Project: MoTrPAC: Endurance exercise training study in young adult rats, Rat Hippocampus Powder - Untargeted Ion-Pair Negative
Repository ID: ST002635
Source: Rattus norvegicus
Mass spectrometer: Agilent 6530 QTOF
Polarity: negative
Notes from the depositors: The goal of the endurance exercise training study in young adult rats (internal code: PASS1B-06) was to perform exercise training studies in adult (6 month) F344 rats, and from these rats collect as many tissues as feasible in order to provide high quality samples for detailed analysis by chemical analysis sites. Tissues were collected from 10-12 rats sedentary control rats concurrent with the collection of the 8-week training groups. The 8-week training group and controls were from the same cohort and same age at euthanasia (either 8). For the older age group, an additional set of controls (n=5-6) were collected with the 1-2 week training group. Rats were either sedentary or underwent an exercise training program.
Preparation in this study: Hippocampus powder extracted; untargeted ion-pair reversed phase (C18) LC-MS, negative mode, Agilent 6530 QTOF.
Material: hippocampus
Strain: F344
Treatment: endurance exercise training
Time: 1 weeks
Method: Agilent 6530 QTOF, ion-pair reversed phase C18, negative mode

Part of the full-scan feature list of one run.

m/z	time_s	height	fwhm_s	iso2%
484.074	136	1.3e3	5	-
463.018	136	1.1e3	7	-
552.059	137	1.9e3	13	-
634.061	137	1.2e3	13	-
539.006	137	1.1e3	6	-
452.084	139	2.6e3	28	-
556.971	139	2.2e3	9	-
546.042	139	2.0e3	27	-
458.102	139	1.5e3	12	-
610.072	139	1.4e3	17	-
528.067	139	1.4e3	22	-
692.073	139	1.1e3	4	-
424.137	140	3.7e3	6	-
523.156	140	3.1e3	15	-
395.095	140	1.8e3	6	-
599.139	140	1.6e3	19	-
688.183	140	1.4e3	9	-
574.097	140	1.3e3	15	-
505.083	140	1.3e3	9	-
625.131	140	1.1e3	20	-
594.230	141	3.4e3	9	-
536.219	141	1.7e3	6	-
701.100	141	1.5e3	12	-
617.114	141	1.4e3	19	-
682.254	141	1.4e3	11	-
781.120	141	1.3e3	23	-
465.146	141	1.3e3	9	-
359.150	142	4.7e3	10	-
447.173	142	4.2e3	9	-
600.251	142	3.3e3	7	-
530.198	142	2.7e3	9	-
541.129	142	2.4e3	23	-
653.205	142	1.4e3	6	-
618.222	142	1.4e3	6	-
705.134	142	1.4e3	21	-
778.279	142	1.4e3	8	-
807.176	142	1.4e3	11	-
377.123	142	1.3e3	9	-
543.126	142	1.3e3	19	-
588.110	142	1.3e3	10	-
215.066	142	1.2e3	13	-
569.188	142	1.2e3	6	-
765.278	142	1.1e3	5	-
442.156	142	1.1e3	10	-
402.159	143	4.4e3	10	-
518.246	143	4.2e3	8	-
512.227	143	4.2e3	7	-
702.293	143	4.0e3	7	-
589.319	143	3.3e3	6	-
567.191	143	3.2e3	7	-
289.184	143	2.9e3	8	-
555.235	143	2.5e3	8	-
572.100	143	2.3e3	15	-
720.266	143	2.3e3	7	-
543.199	143	2.2e3	9	-
442.262	143	2.2e3	8	-
612.201	143	2.2e3	9	-
671.322	143	2.1e3	7	-
448.195	143	2.1e3	4	-
536.059	143	2.0e3	13	-
694.205	143	1.8e3	11	-
665.156	143	1.8e3	8	-
708.312	143	1.8e3	6	-
649.192	143	1.7e3	10	-
699.116	143	1.7e3	18	-
831.229	143	1.6e3	9	-
724.278	143	1.6e3	4	-
718.254	143	1.6e3	5	-
867.322	143	1.6e3	6	-
689.295	143	1.5e3	4	-
115.921	143	1.4e3	7	-
524.265	143	1.4e3	10	-
152.034	143	1.4e3	8	-
640.165	143	1.4e3	8	-
725.173	143	1.3e3	13	-
776.208	143	1.3e3	18	-
683.119	143	1.3e3	11	-
576.159	143	1.3e3	8	-
674.145	143	1.3e3	9	-
607.292	143	1.3e3	4	-
784.296	143	1.2e3	9	-
801.159	143	1.2e3	7	-
722.262	143	1.2e3	5	-
689.133	143	1.2e3	10	-
980.293	143	1.1e3	4	-
423.080	143	1.1e3	12	-
571.201	143	1.1e3	9	-
696.125	143	1.1e3	11	-
643.173	144	4.6e3	8	49
130.088	144	3.9e3	7	-
714.246	144	3.6e3	7	-
696.275	144	3.5e3	7	-
631.220	144	3.4e3	10	-
487.091	144	3.0e3	13	-
583.299	144	2.8e3	8	-
558.164	144	2.6e3	8	-
564.181	144	2.5e3	7	-
665.303	144	2.2e3	6	-
595.339	144	2.1e3	6	-
796.248	144	2.0e3	8	-
117.929	144	2.0e3	19	-
412.112	144	2.0e3	9	-
379.174	144	1.7e3	7	-
676.233	144	1.7e3	10	-
747.306	144	1.6e3	6	-
827.221	144	1.6e3	6	-
878.254	144	1.5e3	6	-
659.137	144	1.5e3	8	-
514.077	144	1.4e3	12	-
683.273	144	1.4e3	6	-
610.204	144	1.4e3	9	-
570.144	144	1.3e3	9	-
111.021	144	1.3e3	11	-
670.217	144	1.2e3	7	-
555.132	144	1.2e3	11	-
614.200	144	1.1e3	7	-
388.052	144	1.1e3	29	-
365.169	145	3.4e3	10	-
647.182	145	3.0e3	11	-
565.183	145	2.4e3	7	-
529.175	145	2.2e3	21	-
459.126	145	2.1e3	13	-
623.132	145	2.1e3	23	-
110.025	145	2.0e3	10	-
288.077	145	1.9e3	25	-
559.164	145	1.9e3	9	-
416.017	145	1.8e3	13	-
200.057	145	1.6e3	9	-
674.134	145	1.5e3	8	-
663.177	145	1.4e3	7	-
376.098	145	1.4e3	26	-
809.245	145	1.4e3	8	-
687.159	145	1.4e3	18	-
681.138	145	1.4e3	12	-
417.072	145	1.3e3	7	-
738.175	145	1.3e3	11	-
770.189	145	1.3e3	6	-
656.175	145	1.3e3	10	-
829.214	145	1.2e3	7	-
707.119	145	1.2e3	12	-
849.353	145	1.1e3	5	-
625.201	146	4.2e3	11	-
441.153	146	3.8e3	11	-
512.081	146	2.8e3	13	-
494.109	146	2.6e3	13	-
560.146	146	2.2e3	13	-
490.098	146	1.8e3	15	-
594.085	146	1.7e3	7	-
588.065	146	1.6e3	15	-
500.127	146	1.6e3	15	-
585.100	146	1.6e3	7	-
517.139	146	1.5e3	12	-
707.205	146	1.4e3	8	-
634.059	146	1.3e3	11	-
523.055	146	1.3e3	11	-
744.187	146	1.3e3	16	-
100.934	146	1.1e3	19	-
472.125	147	4.1e3	13	-
401.052	147	3.3e3	13	-
662.191	147	3.2e3	8	-
534.081	147	3.0e3	23	-
543.051	147	2.8e3	13	68
347.048	147	1.6e3	15	-
342.987	147	1.3e3	7	-
570.007	147	1.2e3	8	-
381.180	147	1.2e3	7	-
783.104	147	1.1e3	13	-
554.128	148	4.6e3	13	-
509.114	148	4.0e3	13	-
361.000	148	3.8e3	13	-
576.111	148	3.3e3	10	-
540.043	148	2.0e3	10	-
565.035	148	1.5e3	8	-
578.118	148	1.5e3	13	-
484.162	148	1.3e3	15	-
618.064	148	1.3e3	10	-
592.079	148	1.1e3	5	-
370.080	149	2.3e3	25	-
591.115	149	1.9e3	14	-
378.117	149	1.6e3	9	-
382.981	149	1.6e3	7	-
540.098	149	1.6e3	8	-
325.065	150	2.9e3	14	-
99.926	150	2.2e3	10	-
616.076	150	1.7e3	14	-
429.051	150	1.4e3	22	-
612.046	150	1.3e3	8	-
479.145	150	1.3e3	9	-
692.066	150	1.2e3	13	-
114.935	150	1.1e3	10	-
130.945	151	3.6e3	33	-
441.007	151	3.6e3	12	-
134.047	151	3.4e3	12	-
407.068	151	1.8e3	17	-
581.019	151	1.8e3	9	-
132.924	151	1.6e3	21	-
446.065	151	1.4e3	20	-
516.991	151	1.4e3	14	-
423.034	152	3.4e3	15	-
505.036	152	2.4e3	14	-
